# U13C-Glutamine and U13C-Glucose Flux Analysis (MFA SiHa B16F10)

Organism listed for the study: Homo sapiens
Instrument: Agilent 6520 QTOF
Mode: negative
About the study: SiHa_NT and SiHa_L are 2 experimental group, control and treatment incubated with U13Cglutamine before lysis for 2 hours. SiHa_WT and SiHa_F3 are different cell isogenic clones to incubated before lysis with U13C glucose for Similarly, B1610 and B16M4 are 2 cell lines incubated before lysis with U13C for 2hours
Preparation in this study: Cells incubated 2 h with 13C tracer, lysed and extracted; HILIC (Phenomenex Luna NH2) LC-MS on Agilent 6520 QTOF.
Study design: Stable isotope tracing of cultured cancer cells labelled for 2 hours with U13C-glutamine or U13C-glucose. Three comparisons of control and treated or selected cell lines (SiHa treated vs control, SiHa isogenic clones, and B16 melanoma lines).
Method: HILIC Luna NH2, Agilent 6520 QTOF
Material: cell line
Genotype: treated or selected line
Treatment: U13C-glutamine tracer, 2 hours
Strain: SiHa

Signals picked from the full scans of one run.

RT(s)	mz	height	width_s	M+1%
345	465.171	1.6e3	18	-
345	806.564	1.6e3	43	-
345	844.578	1.4e3	67	-
345	291.101	1.3e3	11	-
346	209.071	1.2e3	28	-
346	202.053	1.1e3	16	-
347	843.593	1.7e3	47	-
347	282.034	1.7e3	34	-
347	322.007	1.4e3	29	-
347	310.900	1.2e3	9	-
347	188.036	1.1e3	37	-
348	61.989	3.0e3	55	-
348	246.072	1.0e3	8	-
349	805.578	2.0e3	40	-
349	880.021	1.5e3	340	-
350	372.110	1.2e3	10	-
350	302.102	1.0e3	21	-
351	776.568	1.6e3	52	-
351	826.589	1.3e3	44	-
351	465.157	1.3e3	10	40
352	353.080	1.0e3	10	-
353	329.112	1.4e3	16	-
353	294.103	1.0e3	10	-
354	325.037	1.1e3	8	-
354	202.049	1.0e3	28	-
355	334.141	1.2e3	58	-
356	830.589	1.7e3	41	-
357	387.175	1.3e3	9	-
357	698.516	1.0e3	8	-
359	209.067	1.1e3	13	-
359	257.045	1.1e3	7	-
360	868.601	1.5e3	59	-
360	852.607	1.3e3	28	54
360	233.045	1.3e3	14	-
361	173.093	1.3e3	12	-
361	186.972	1.1e3	21	-
361	125.018	1.1e3	5	-
362	212.077	1.2e3	25	-
362	831.591	1.1e3	37	-
362	597.305	1.1e3	61	-
363	468.154	1.3e3	42	-
363	599.231	1.1e3	16	-
365	599.317	2.1e3	61	-
366	353.136	1.1e3	13	-
366	353.079	1.1e3	6	-
367	194.931	1.6e3	6	-
368	157.086	1.2e3	21	-
370	254.959	1.1e3	16	-
372	177.040	2.3e3	182	-
372	319.105	1.4e3	14	-
373	194.936	1.8e3	11	-
373	377.085	1.3e3	26	-
374	146.080	1.0e3	71	-
375	258.923	1.7e3	14	-
375	392.290	1.6e3	140	-
375	239.022	1.3e3	28	-
376	736.528	1.2e3	46	-
376	387.174	1.0e3	12	-
377	352.857	1.2e3	52	-
377	263.016	1.1e3	12	-
379	331.267	2.2e3	139	-
379	202.055	1.1e3	5	-
380	194.932	1.7e3	5	-
380	286.093	1.2e3	7	-
380	325.032	1.1e3	13	-
381	290.062	1.1e3	110	-
382	253.019	2.2e3	73	-
382	377.084	1.1e3	10	-
382	431.067	9.9e2	10	-
383	443.132	1.4e3	44	-
383	468.156	1.1e3	28	-
384	173.092	1.6e3	27	-
384	387.169	1.2e3	23	-
385	464.171	1.2e3	39	-
385	192.987	1.1e3	50	-
388	421.175	1.2e3	10	-
391	197.021	2.5e3	75	-
391	243.082	1.8e3	84	28
391	353.083	1.3e3	56	-
391	468.158	1.0e3	22	-
392	319.108	1.4e3	10	-
393	432.146	3.1e3	76	35
393	225.076	1.2e3	33	-
394	291.098	1.4e3	36	-
394	125.004	9.9e2	19	-
395	261.130	1.3e3	4	-
395	377.088	1.1e3	8	-
397	428.110	1.9e3	44	-
397	635.208	1.3e3	21	-
398	201.039	1.2e3	11	-
399	156.945	2.2e3	129	-
399	370.868	1.2e3	87	-
399	254.959	1.0e3	37	-
400	345.126	2.3e3	13	-
400	176.982	1.8e3	109	-
400	286.102	1.2e3	9	-
400	373.165	1.1e3	5	-
401	325.034	1.9e3	19	-
401	272.101	1.7e3	67	-
401	168.045	1.1e3	47	-
